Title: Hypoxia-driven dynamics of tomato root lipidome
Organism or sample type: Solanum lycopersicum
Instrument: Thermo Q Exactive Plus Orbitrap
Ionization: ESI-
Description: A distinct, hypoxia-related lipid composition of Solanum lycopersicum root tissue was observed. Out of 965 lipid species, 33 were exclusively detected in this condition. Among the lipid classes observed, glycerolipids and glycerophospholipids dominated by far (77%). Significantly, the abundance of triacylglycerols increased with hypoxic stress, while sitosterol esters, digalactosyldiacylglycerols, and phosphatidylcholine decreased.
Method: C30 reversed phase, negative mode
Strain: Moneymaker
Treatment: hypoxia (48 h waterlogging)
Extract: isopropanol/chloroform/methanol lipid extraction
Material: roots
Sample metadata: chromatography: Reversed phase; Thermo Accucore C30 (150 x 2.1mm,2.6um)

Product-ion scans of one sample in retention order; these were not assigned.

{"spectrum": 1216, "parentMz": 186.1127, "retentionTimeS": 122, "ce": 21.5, "peaks": [[70.0275, 31], [97.9141, 4], [125.0959, 76], [142.0951, 4], [158.8919, 8], [167.9509, 3], [186.1126, 100]]}

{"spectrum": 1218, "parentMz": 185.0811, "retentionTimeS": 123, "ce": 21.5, "peaks": [[71.0489, 7], [99.9244, 20], [123.0803, 10], [125.0959, 16], [138.8902, 9], [140.8658, 7], [140.8987, 21], [141.0907, 100], [141.1269, 7], [149.8105, 8], [156.8936, 38], [185.0811, 87]]}

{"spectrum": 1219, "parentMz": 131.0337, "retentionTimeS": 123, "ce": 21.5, "peaks": [[57.9164, 4], [70.8844, 26], [85.0640, 11], [87.0435, 24], [88.9435, 4], [98.9375, 4], [99.9243, 34], [113.9248, 100], [131.0338, 12]]}

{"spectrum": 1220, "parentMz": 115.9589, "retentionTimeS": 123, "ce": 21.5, "peaks": [[99.9243, 100], [115.9597, 6]]}

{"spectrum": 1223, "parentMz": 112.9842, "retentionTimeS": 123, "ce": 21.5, "peaks": [[68.9942, 100], [112.9842, 9]]}

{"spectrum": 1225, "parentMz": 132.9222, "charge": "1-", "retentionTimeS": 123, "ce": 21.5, "peaks": [[100.9321, 8], [115.9193, 100], [116.9196, 6], [132.9221, 19]]}

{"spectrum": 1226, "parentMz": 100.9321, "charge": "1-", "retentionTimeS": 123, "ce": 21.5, "peaks": [[99.9243, 27], [100.9246, 25], [100.9321, 100], [100.9660, 1], [101.0232, 1]]}

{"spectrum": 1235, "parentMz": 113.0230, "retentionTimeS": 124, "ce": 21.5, "peaks": [[68.9942, 100]]}

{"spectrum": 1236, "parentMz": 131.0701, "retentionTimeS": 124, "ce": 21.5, "peaks": [[85.0642, 12], [87.0439, 20], [98.9377, 9], [99.9244, 41], [113.9248, 100], [131.0700, 23]]}

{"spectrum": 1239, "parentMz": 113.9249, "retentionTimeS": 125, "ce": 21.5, "peaks": [[68.9942, 20], [69.9976, 18], [97.9299, 12], [113.9249, 100]]}

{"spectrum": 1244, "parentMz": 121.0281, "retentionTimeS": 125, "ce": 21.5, "peaks": [[94.0285, 4], [121.0281, 100]]}

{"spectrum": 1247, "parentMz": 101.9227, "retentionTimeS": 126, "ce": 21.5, "peaks": [[99.9243, 100], [101.9226, 40]]}

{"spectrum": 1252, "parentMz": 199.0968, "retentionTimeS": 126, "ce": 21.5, "peaks": [[96.9245, 42], [99.9244, 40], [110.9416, 98], [152.9157, 34], [154.8941, 34], [154.9317, 21], [155.1064, 94], [155.8915, 30], [156.8943, 23], [170.9419, 17], [199.0967, 100]]}

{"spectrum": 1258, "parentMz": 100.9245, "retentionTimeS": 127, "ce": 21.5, "peaks": [[83.9292, 2], [100.9246, 100]]}

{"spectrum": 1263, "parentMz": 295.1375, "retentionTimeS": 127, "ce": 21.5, "peaks": [[70.0863, 40], [98.9550, 5], [124.0710, 4], [129.0545, 54], [134.8914, 4], [171.1012, 9], [201.8586, 5], [230.9857, 5], [238.0667, 100], [238.1077, 4], [251.1657, 6], [277.2166, 21]]}

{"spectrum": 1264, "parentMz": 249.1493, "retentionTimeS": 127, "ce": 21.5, "peaks": [[62.5237, 3], [69.4758, 14], [69.4800, 30], [86.6476, 2], [97.2666, 4], [112.9840, 6], [120.7221, 2], [187.3875, 3], [219.7217, 3], [249.1495, 100]]}

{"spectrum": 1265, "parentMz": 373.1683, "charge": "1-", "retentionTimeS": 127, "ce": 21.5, "peaks": [[66.9192, 17], [71.0276, 77], [115.0120, 19], [129.0543, 100], [139.8312, 21], [199.8876, 21], [238.0657, 28], [295.1372, 83], [316.7157, 23]]}

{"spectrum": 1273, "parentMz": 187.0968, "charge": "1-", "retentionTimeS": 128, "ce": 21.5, "peaks": [[59.0123, 2], [62.9453, 1], [98.9378, 2], [99.9246, 3], [113.9249, 4], [115.9194, 3], [116.9270, 2], [125.0958, 45], [126.0989, 4], [142.8973, 2], [143.0700, 2], [143.1070, 2], [143.8980, 4], [158.8923, 3], [159.8929, 6], [187.0968, 100]]}

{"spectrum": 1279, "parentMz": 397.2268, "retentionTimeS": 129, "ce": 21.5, "peaks": [[70.3039, 12], [70.3082, 9], [72.1781, 2], [84.2430, 3], [103.8844, 3], [213.4612, 3], [295.4447, 3], [397.2262, 100]]}

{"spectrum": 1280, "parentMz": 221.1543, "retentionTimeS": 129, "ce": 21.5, "peaks": [[61.9640, 3], [69.0332, 6], [69.9420, 31], [69.9462, 6], [71.0486, 11], [121.0281, 9], [134.0364, 8], [149.0966, 4], [159.8837, 7], [160.8913, 10], [161.8942, 6], [177.0917, 5], [188.8867, 15], [221.1540, 100]]}

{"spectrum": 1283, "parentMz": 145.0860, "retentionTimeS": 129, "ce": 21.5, "peaks": [[70.0801, 10], [99.9241, 6], [100.9321, 83], [101.9322, 8], [115.9193, 100], [116.9195, 12], [116.9272, 4]]}

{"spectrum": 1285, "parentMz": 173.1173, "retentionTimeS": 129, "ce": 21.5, "peaks": [[59.0123, 10], [71.0121, 3], [85.9450, 7], [99.0073, 5], [99.9243, 76], [100.9321, 29], [101.9400, 6], [111.0800, 54], [115.9193, 78], [116.9272, 100], [127.1116, 6], [129.8778, 6], [129.9348, 10], [145.0145, 3], [147.9457, 4], [173.1170, 35]]}

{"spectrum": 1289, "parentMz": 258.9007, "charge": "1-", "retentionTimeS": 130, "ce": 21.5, "peaks": [[99.9242, 5], [200.8581, 100]]}

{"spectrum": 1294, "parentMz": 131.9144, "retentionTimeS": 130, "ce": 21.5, "peaks": [[99.9243, 9], [100.9321, 7], [115.9193, 100]]}

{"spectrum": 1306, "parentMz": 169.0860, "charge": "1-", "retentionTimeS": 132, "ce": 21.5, "peaks": [[97.0647, 4], [125.0594, 3], [125.0959, 100], [169.0862, 33]]}

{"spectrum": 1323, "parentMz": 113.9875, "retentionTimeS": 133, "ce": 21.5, "peaks": [[51.0469, 4], [68.9942, 100], [69.9976, 81], [97.9299, 60], [113.9874, 21]]}

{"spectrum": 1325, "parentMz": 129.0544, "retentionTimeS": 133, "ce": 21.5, "peaks": [[84.9837, 31], [85.0278, 32], [86.8838, 16], [99.9244, 100], [129.0546, 22]]}

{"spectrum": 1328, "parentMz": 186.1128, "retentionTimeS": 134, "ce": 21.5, "peaks": [[52.9968, 3], [68.8905, 3], [70.8845, 8], [70.8887, 10], [125.0958, 76], [142.8972, 5], [158.8919, 6], [186.1127, 100]]}

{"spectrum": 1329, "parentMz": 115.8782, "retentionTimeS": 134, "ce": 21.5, "peaks": [[99.9243, 100]]}

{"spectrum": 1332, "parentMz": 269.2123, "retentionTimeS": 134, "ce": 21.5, "peaks": [[86.9199, 2], [89.8911, 2], [225.1506, 4], [269.2120, 100]]}
